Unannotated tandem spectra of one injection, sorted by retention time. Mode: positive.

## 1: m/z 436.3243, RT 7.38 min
436.3178 (100%)
421.2859 (19%)
404.3056 (9%)
399.3608 (6%)
380.2538 (9%)
351.2281 (7%)

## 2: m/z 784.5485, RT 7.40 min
551.3200 (5%)
495.2619 (6%)
124.0853 (13%)
123.0974 (14%)
122.0973 (100%)

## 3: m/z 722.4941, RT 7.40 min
693.1514 (9%)
686.4329 (16%)
685.4322 (97%)
681.9702 (5%)
666.4789 (8%)
665.4542 (5%)
665.3276 (8%)
664.4609 (10%)
663.4559 (35%)
638.4601 (9%)
631.5214 (5%)
615.0516 (5%)
609.3897 (11%)
608.3936 (28%)
607.3884 (79%)
602.7051 (7%)
600.9850 (6%)
578.5186 (5%)
577.5122 (6%)
553.0410 (8%)
552.3352 (25%)
551.3226 (100%)
513.2803 (5%)
497.2675 (8%)
496.2615 (33%)
495.2626 (98%)
493.0783 (6%)
440.1995 (14%)
439.2025 (60%)
384.1404 (15%)
383.1330 (12%)
369.1546 (8%)
340.2888 (7%)
327.0695 (6%)
307.1174 (6%)
254.0028 (6%)

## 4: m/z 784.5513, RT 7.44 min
663.4500 (5%)
551.3275 (5%)
495.2585 (14%)
439.2090 (5%)
124.0889 (7%)
123.0950 (18%)
122.0960 (100%)

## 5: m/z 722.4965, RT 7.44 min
686.4395 (14%)
685.4338 (100%)
664.4418 (5%)
663.4457 (28%)
634.4069 (6%)
608.3827 (13%)
607.3853 (39%)
553.3353 (7%)
552.4556 (4%)
552.3179 (9%)
551.3246 (38%)
496.2632 (17%)
495.2573 (53%)
440.2054 (10%)
439.2013 (21%)
383.1490 (8%)
363.1654 (5%)
353.9804 (5%)
281.0158 (4%)
273.1750 (5%)
251.0504 (5%)

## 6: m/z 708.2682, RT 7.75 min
685.2557 (7%)
671.2152 (11%)
670.2305 (7%)
669.2299 (41%)
668.2385 (39%)
667.2342 (100%)
654.2082 (7%)
652.2047 (5%)
651.2112 (14%)
433.1206 (5%)
383.0906 (5%)
333.0562 (7%)
319.0316 (6%)
317.0389 (7%)

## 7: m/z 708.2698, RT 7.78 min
706.4940 (6%)
698.3803 (5%)
697.6225 (4%)
687.2523 (5%)
685.2491 (8%)
671.2274 (10%)
670.2328 (15%)
669.2308 (63%)
668.7163 (7%)
668.2441 (47%)
667.7345 (4%)
667.2386 (100%)
654.2084 (7%)
653.1955 (17%)
652.2134 (7%)
651.2001 (18%)
613.1561 (5%)
595.1356 (6%)
587.2308 (6%)
583.4574 (4%)
518.1874 (4%)
488.8695 (4%)
479.0715 (6%)
461.0685 (5%)
435.1125 (5%)
385.0870 (4%)
383.0822 (4%)
335.0632 (18%)
333.0554 (14%)
317.0308 (5%)
316.0654 (5%)
315.0526 (11%)
299.0219 (14%)
279.1094 (10%)

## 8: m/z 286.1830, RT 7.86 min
286.1864 (100%)
284.3324 (13%)
261.1663 (5%)
240.2293 (6%)
230.2096 (6%)
202.0831 (9%)
201.0695 (15%)
200.0700 (12%)
190.0797 (7%)
189.0704 (17%)
188.0686 (13%)
187.0731 (6%)
186.0574 (35%)
184.0816 (5%)
175.0628 (50%)
174.0567 (6%)
162.0500 (6%)
159.0737 (10%)
147.0750 (7%)
146.0623 (22%)
105.0355 (5%)

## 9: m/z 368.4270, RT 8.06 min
368.4230 (100%)
351.7306 (4%)
324.3271 (11%)
311.1915 (3%)
301.1871 (4%)

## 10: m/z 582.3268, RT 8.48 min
582.3220 (100%)
580.4014 (5%)
579.8763 (10%)
579.6502 (8%)
579.4358 (6%)
565.5380 (6%)
560.4261 (5%)
557.3371 (12%)
549.5098 (5%)
543.4382 (6%)
529.3915 (6%)
505.4553 (6%)
446.9923 (6%)
421.2310 (5%)
391.1500 (9%)
377.1955 (8%)
340.3128 (10%)
329.2570 (6%)
311.2926 (5%)
255.2236 (9%)
243.9361 (6%)
228.1743 (7%)
200.0657 (8%)
89.0550 (10%)

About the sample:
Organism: Pseudomonas aeruginosa
MS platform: microTOF LC
Preparation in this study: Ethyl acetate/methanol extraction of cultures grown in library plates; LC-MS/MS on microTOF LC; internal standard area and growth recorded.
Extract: ethyl acetate/methanol
Strain: PA14
Genotype: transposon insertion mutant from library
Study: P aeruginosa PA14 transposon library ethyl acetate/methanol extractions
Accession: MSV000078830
